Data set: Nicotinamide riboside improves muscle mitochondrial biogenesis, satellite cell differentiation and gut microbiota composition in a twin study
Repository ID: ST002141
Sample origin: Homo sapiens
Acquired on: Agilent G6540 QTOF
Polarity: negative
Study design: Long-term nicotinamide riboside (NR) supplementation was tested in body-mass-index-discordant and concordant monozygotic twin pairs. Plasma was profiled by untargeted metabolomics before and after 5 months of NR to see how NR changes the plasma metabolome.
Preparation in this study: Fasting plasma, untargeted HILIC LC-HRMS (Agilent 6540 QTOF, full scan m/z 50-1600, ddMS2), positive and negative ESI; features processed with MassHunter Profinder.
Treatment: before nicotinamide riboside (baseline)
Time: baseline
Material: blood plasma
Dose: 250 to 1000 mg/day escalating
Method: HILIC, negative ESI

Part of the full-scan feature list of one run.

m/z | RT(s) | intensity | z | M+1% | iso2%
216.036 | 324 | 2.0e3 | - | - | -
418.996 | 324 | 1.3e3 | - | - | -
119.035 | 325 | 4.7e3 | - | - | -
144.992 | 325 | 3.4e3 | - | - | -
180.988 | 325 | 1.5e3 | - | - | -
391.000 | 325 | 1.5e3 | - | - | -
215.033 | 326 | 2.1e4 | - | - | -
264.073 | 326 | 3.5e3 | - | - | -
113.025 | 326 | 2.3e3 | - | - | -
143.035 | 326 | 2.0e3 | - | - | -
366.109 | 326 | 2.0e3 | - | - | -
326.991 | 326 | 1.5e3 | - | - | -
124.007 | 330 | 3.8e3 | - | - | -
259.984 | 330 | 1.3e3 | - | - | -
271.004 | 331 | 1.8e3 | - | - | -
326.089 | 335 | 3.8e3 | - | - | -
180.974 | 337 | 1.9e3 | - | - | -
316.948 | 337 | 1.5e3 | - | - | -
340.999 | 347 | 1.4e3 | - | - | -
264.992 | 356 | 1.4e3 | - | - | -
118.051 | 356 | 2.5e3 | - | - | -
244.987 | 363 | 1.5e3 | - | - | -
170.991 | 364 | 1.8e3 | - | - | -
356.996 | 371 | 1.6e3 | - | - | -
145.062 | 376 | 2.5e4 | 1 | 5 | -
313.113 | 376 | 3.2e3 | - | - | -
213.050 | 376 | 2.0e3 | - | - | -
231.932 | 378 | 3.6e3 | 1 | 24 | -
104.035 | 378 | 1.4e3 | - | - | -
358.997 | 378 | 1.3e3 | - | - | -
342.000 | 383 | 1.5e3 | - | - | -
326.991 | 383 | 1.3e3 | - | - | -
187.942 | 383 | 1.3e3 | - | - | -
691.011 | 384 | 5.7e3 | 1 | 27 | 17
1036.013 | 384 | 1.9e3 | - | - | -
689.004 | 384 | 1.5e3 | - | - | -
343.995 | 384 | 2.3e4 | 1 | 18 | 5
1037.019 | 384 | 2.9e3 | 1 | 44 | -
690.004 | 384 | 2.5e3 | - | - | -
1059.006 | 384 | 1.6e3 | 1 | 41 | 38
1383.030 | 384 | 1.4e3 | 1 | 43 | -
712.995 | 386 | 2.6e3 | - | - | -
138.985 | 387 | 4.1e3 | - | - | -
366.987 | 388 | 1.8e3 | - | - | -
146.046 | 390 | 1.6e3 | - | - | -
174.088 | 391 | 1.4e3 | - | - | -
215.066 | 402 | 1.3e3 | - | - | -
326.994 | 404 | 1.3e3 | - | - | -
162.983 | 409 | 1.6e3 | - | - | -
154.062 | 416 | 4.2e3 | - | - | -
356.997 | 422 | 1.3e3 | - | - | -
173.105 | 426 | 2.8e3 | - | - | -
358.996 | 430 | 1.3e3 | - | - | -
158.978 | 453 | 1.8e3 | - | - | -
162.839 | 453 | 1.3e3 | - | - | -
347.000 | 458 | 1.5e3 | - | - | -
244.987 | 458 | 1.3e3 | - | - | -
391.001 | 461 | 1.3e3 | - | - | -
264.992 | 462 | 1.6e3 | - | - | -
194.928 | 475 | 2.5e4 | - | - | -
216.910 | 475 | 2.0e3 | - | - | -
96.960 | 475 | 8.5e3 | - | - | -
196.924 | 475 | 2.3e3 | - | - | -
268.988 | 485 | 1.4e3 | - | - | -
304.915 | 486 | 2.5e3 | - | - | -
174.956 | 486 | 3.3e3 | - | - | -
434.872 | 487 | 1.7e3 | - | - | -
268.987 | 503 | 1.4e3 | - | - | -
264.992 | 546 | 1.4e3 | - | - | -
374.993 | 586 | 1.3e3 | - | - | -
276.992 | 586 | 1.3e3 | - | - | -
264.992 | 609 | 1.6e3 | - | - | -
244.988 | 630 | 1.6e3 | - | - | -
944.942 | 643 | 2.2e3 | 1 | 24 | -
994.939 | 646 | 2.0e3 | - | - | -
316.988 | 652 | 1.3e3 | - | - | -
374.993 | 655 | 1.4e3 | - | - | -
472.993 | 656 | 1.4e3 | - | - | -
458.994 | 656 | 1.3e3 | - | - | -
396.994 | 657 | 1.5e3 | - | - | -
358.995 | 661 | 1.7e3 | - | - | -
314.991 | 661 | 1.4e3 | - | - | -
302.989 | 661 | 1.3e3 | - | - | -
532.996 | 661 | 1.3e3 | - | - | -
394.985 | 663 | 1.5e3 | - | - | -
344.986 | 664 | 1.9e3 | - | - | -
336.990 | 664 | 1.4e3 | - | - | -
426.988 | 664 | 1.5e3 | - | - | -
296.995 | 665 | 1.4e3 | - | - | -
306.996 | 665 | 1.3e3 | - | - | -
318.988 | 666 | 1.8e3 | - | - | -
516.997 | 666 | 1.4e3 | - | - | -
418.995 | 666 | 1.4e3 | - | - | -
474.996 | 666 | 1.3e3 | - | - | -
368.991 | 667 | 1.8e3 | - | - | -
354.992 | 667 | 1.5e3 | - | - | -
406.996 | 667 | 1.7e3 | - | - | -
450.994 | 667 | 1.4e3 | - | - | -
582.998 | 667 | 1.4e3 | - | - | -
586.996 | 667 | 1.3e3 | - | - | -
324.993 | 668 | 1.5e3 | - | - | -
590.995 | 669 | 1.3e3 | - | - | -
322.992 | 669 | 1.3e3 | - | - | -
388.996 | 669 | 1.3e3 | - | - | -
390.997 | 669 | 1.5e3 | - | - | -
558.997 | 670 | 1.3e3 | - | - | -
396.994 | 670 | 1.5e3 | - | - | -
478.996 | 670 | 1.3e3 | - | - | -
436.998 | 671 | 1.4e3 | - | - | -
338.992 | 672 | 1.5e3 | - | - | -
340.996 | 672 | 1.3e3 | - | - | -
280.986 | 672 | 1.3e3 | - | - | -
450.988 | 672 | 1.5e3 | - | - | -
514.997 | 673 | 1.4e3 | - | - | -
316.987 | 673 | 1.3e3 | - | - | -
518.997 | 674 | 1.4e3 | - | - | -
537.001 | 674 | 1.3e3 | - | - | -
410.992 | 674 | 1.3e3 | - | - | -
613.000 | 675 | 1.7e3 | - | - | -
637.002 | 675 | 1.3e3 | - | - | -
374.989 | 675 | 1.7e3 | - | - | -
482.996 | 675 | 1.5e3 | - | - | -
488.994 | 675 | 1.3e3 | - | - | -
594.996 | 675 | 1.3e3 | - | - | -
554.999 | 676 | 1.3e3 | - | - | -
300.993 | 677 | 1.6e3 | - | - | -
603.000 | 677 | 1.4e3 | - | - | -
753.003 | 677 | 1.3e3 | - | - | -
350.992 | 677 | 2.0e3 | - | - | -
436.996 | 677 | 1.3e3 | - | - | -
550.995 | 678 | 1.4e3 | - | - | -
659.000 | 678 | 1.3e3 | - | - | -
520.996 | 678 | 1.3e3 | - | - | -
590.998 | 678 | 1.3e3 | - | - | -
464.998 | 679 | 1.4e3 | - | - | -
384.993 | 679 | 1.4e3 | - | - | -
226.995 | 679 | 1.3e3 | - | - | -
468.990 | 680 | 1.5e3 | - | - | -
508.995 | 680 | 1.3e3 | - | - | -
294.986 | 680 | 2.1e3 | - | - | -
472.998 | 680 | 1.5e3 | - | - | -
438.994 | 680 | 1.4e3 | - | - | -
426.994 | 680 | 1.3e3 | - | - | -
484.996 | 681 | 1.4e3 | - | - | -
544.996 | 681 | 1.4e3 | - | - | -
480.995 | 681 | 1.3e3 | - | - | -
580.999 | 682 | 1.4e3 | - | - | -
338.995 | 683 | 1.7e3 | - | - | -
625.000 | 683 | 1.3e3 | - | - | -
476.994 | 683 | 1.3e3 | - | - | -
244.987 | 683 | 2.6e3 | - | - | -
424.993 | 683 | 1.4e3 | - | - | -
597.001 | 683 | 1.3e3 | - | - | -
390.998 | 685 | 1.6e3 | - | - | -
522.998 | 685 | 1.5e3 | - | - | -
394.983 | 685 | 1.4e3 | - | - | -
416.996 | 685 | 1.3e3 | - | - | -
346.995 | 685 | 1.3e3 | - | - | -
614.998 | 685 | 1.4e3 | - | - | -
534.996 | 685 | 1.3e3 | - | - | -
230.988 | 686 | 1.7e3 | - | - | -
420.996 | 686 | 1.4e3 | - | - | -
382.996 | 686 | 1.4e3 | - | - | -
356.995 | 687 | 1.9e3 | - | - | -
334.994 | 688 | 1.6e3 | - | - | -
542.996 | 688 | 1.4e3 | - | - | -
809.004 | 688 | 1.4e3 | - | - | -
464.999 | 688 | 1.3e3 | - | - | -
426.992 | 688 | 1.3e3 | - | - | -
296.997 | 688 | 1.5e3 | - | - | -
332.996 | 688 | 1.3e3 | - | - | -
256.988 | 689 | 1.6e3 | - | - | -
572.996 | 689 | 1.4e3 | - | - | -
444.993 | 689 | 1.4e3 | - | - | -
512.995 | 689 | 1.3e3 | - | - | -
505.000 | 689 | 1.5e3 | - | - | -
496.996 | 689 | 1.4e3 | - | - | -
400.994 | 690 | 1.6e3 | - | - | -
580.999 | 690 | 1.3e3 | - | - | -
546.999 | 691 | 1.5e3 | - | - | -
502.997 | 691 | 1.4e3 | - | - | -
577.002 | 692 | 1.5e3 | - | - | -
500.995 | 692 | 1.4e3 | - | - | -
434.995 | 692 | 1.4e3 | - | - | -
344.988 | 692 | 1.3e3 | - | - | -
707.001 | 693 | 1.3e3 | - | - | -
474.993 | 694 | 1.4e3 | - | - | -
468.995 | 694 | 1.3e3 | - | - | -
452.996 | 694 | 1.3e3 | - | - | -
476.987 | 694 | 1.3e3 | - | - | -
344.984 | 695 | 1.5e3 | - | - | -
558.992 | 695 | 1.4e3 | - | - | -
458.993 | 696 | 1.6e3 | - | - | -
430.995 | 696 | 1.3e3 | - | - | -
378.996 | 696 | 1.3e3 | - | - | -
756.997 | 696 | 1.3e3 | - | - | -
256.986 | 696 | 1.4e3 | - | - | -
597.000 | 696 | 1.4e3 | - | - | -
312.990 | 696 | 1.3e3 | - | - | -
372.995 | 699 | 1.9e3 | - | - | -
606.998 | 699 | 1.3e3 | - | - | -
566.999 | 699 | 1.4e3 | - | - | -
520.998 | 699 | 1.3e3 | - | - | -
370.995 | 700 | 1.3e3 | - | - | -
622.998 | 700 | 1.3e3 | - | - | -
396.993 | 700 | 1.3e3 | - | - | -
614.998 | 700 | 1.5e3 | - | - | -
793.006 | 700 | 1.4e3 | - | - | -
633.000 | 700 | 1.3e3 | - | - | -
316.990 | 701 | 1.6e3 | - | - | -
524.996 | 701 | 1.4e3 | - | - | -
342.992 | 701 | 1.3e3 | - | - | -
587.000 | 702 | 1.5e3 | - | - | -
332.997 | 702 | 1.4e3 | - | - | -
374.991 | 702 | 1.8e3 | - | - | -
350.993 | 703 | 2.3e3 | - | - | -
256.988 | 703 | 1.5e3 | - | - | -
336.992 | 703 | 1.5e3 | - | - | -
498.998 | 703 | 1.5e3 | - | - | -
418.995 | 704 | 1.7e3 | - | - | -
342.986 | 704 | 1.4e3 | - | - | -
318.990 | 705 | 1.7e3 | - | - | -
454.997 | 705 | 1.5e3 | - | - | -
322.994 | 705 | 1.5e3 | - | - | -
467.000 | 705 | 1.4e3 | - | - | -
340.995 | 705 | 1.4e3 | - | - | -
648.999 | 705 | 1.4e3 | - | - | -
540.996 | 706 | 1.3e3 | - | - | -
456.994 | 707 | 1.6e3 | - | - | -
584.997 | 707 | 1.4e3 | - | - | -
424.991 | 707 | 1.4e3 | - | - | -
394.987 | 707 | 1.4e3 | - | - | -
747.005 | 707 | 1.3e3 | - | - | -
484.994 | 707 | 1.6e3 | - | - | -
354.991 | 707 | 1.5e3 | - | - | -
423.004 | 707 | 1.3e3 | - | - | -
356.995 | 708 | 1.7e3 | - | - | -
450.993 | 708 | 1.4e3 | - | - | -
580.999 | 708 | 1.4e3 | - | - | -
300.994 | 708 | 1.3e3 | - | - | -
302.989 | 708 | 1.5e3 | - | - | -
308.998 | 709 | 2.2e3 | - | - | -
518.997 | 709 | 1.3e3 | - | - | -
504.995 | 710 | 1.4e3 | - | - | -
468.994 | 710 | 1.4e3 | - | - | -
342.992 | 711 | 1.5e3 | - | - | -
326.991 | 711 | 2.0e3 | - | - | -
644.994 | 713 | 1.4e3 | - | - | -
517.000 | 713 | 1.7e3 | - | - | -
466.996 | 713 | 1.4e3 | - | - | -
438.993 | 713 | 1.4e3 | - | - | -
420.993 | 714 | 1.5e3 | - | - | -
424.991 | 714 | 1.5e3 | - | - | -
474.996 | 714 | 1.4e3 | - | - | -
714.997 | 714 | 1.3e3 | - | - | -
456.992 | 714 | 1.6e3 | - | - | -
392.991 | 714 | 1.4e3 | - | - | -
306.999 | 714 | 1.3e3 | - | - | -
244.988 | 715 | 1.7e3 | - | - | -
452.997 | 715 | 1.4e3 | - | - | -
341.000 | 716 | 1.6e3 | - | - | -
318.986 | 717 | 1.3e3 | - | - | -
595.002 | 717 | 1.3e3 | - | - | -
338.994 | 718 | 1.4e3 | - | - | -
655.001 | 718 | 1.3e3 | - | - | -
452.992 | 718 | 1.4e3 | - | - | -
450.991 | 719 | 1.3e3 | - | - | -
488.997 | 719 | 1.3e3 | - | - | -
637.001 | 721 | 1.4e3 | - | - | -
360.993 | 722 | 1.4e3 | - | - | -
334.995 | 722 | 1.3e3 | - | - | -
550.996 | 722 | 1.3e3 | - | - | -
582.997 | 722 | 1.3e3 | - | - | -
669.003 | 723 | 1.3e3 | - | - | -
368.986 | 724 | 1.5e3 | - | - | -
348.995 | 724 | 1.3e3 | - | - | -
500.994 | 725 | 1.3e3 | - | - | -
344.986 | 725 | 1.6e3 | - | - | -
508.994 | 726 | 1.3e3 | - | - | -
602.998 | 727 | 1.4e3 | - | - | -
597.002 | 727 | 1.4e3 | - | - | -
404.996 | 727 | 1.3e3 | - | - | -
462.997 | 728 | 1.4e3 | - | - | -
542.992 | 728 | 1.4e3 | - | - | -
386.991 | 729 | 1.5e3 | - | - | -
244.989 | 729 | 2.1e3 | - | - | -
356.992 | 730 | 1.4e3 | - | - | -
569.000 | 730 | 1.3e3 | - | - | -
318.987 | 730 | 1.7e3 | - | - | -
420.998 | 730 | 1.6e3 | - | - | -
536.997 | 730 | 1.4e3 | - | - | -
436.994 | 731 | 1.4e3 | - | - | -
432.995 | 733 | 1.4e3 | - | - | -
368.987 | 733 | 1.3e3 | - | - | -
558.997 | 733 | 1.3e3 | - | - | -
334.991 | 733 | 1.3e3 | - | - | -
484.997 | 734 | 1.4e3 | - | - | -
526.998 | 734 | 1.3e3 | - | - | -
610.999 | 735 | 1.3e3 | - | - | -
496.997 | 735 | 1.3e3 | - | - | -
356.996 | 736 | 1.6e3 | - | - | -
394.990 | 736 | 1.5e3 | - | - | -
286.992 | 736 | 1.3e3 | - | - | -
537.001 | 736 | 1.4e3 | - | - | -
338.997 | 737 | 1.4e3 | - | - | -
398.997 | 738 | 1.5e3 | - | - | -
372.995 | 738 | 1.3e3 | - | - | -
514.994 | 738 | 1.3e3 | - | - | -
448.997 | 739 | 1.5e3 | - | - | -
500.997 | 740 | 1.5e3 | - | - | -
518.995 | 740 | 1.4e3 | - | - | -
406.993 | 741 | 1.5e3 | - | - | -
460.992 | 741 | 1.3e3 | - | - | -
574.999 | 741 | 1.4e3 | - | - | -
604.999 | 743 | 1.5e3 | - | - | -
424.990 | 743 | 1.3e3 | - | - | -
572.997 | 744 | 1.5e3 | - | - | -
350.995 | 746 | 1.4e3 | - | - | -
636.997 | 747 | 1.3e3 | - | - | -
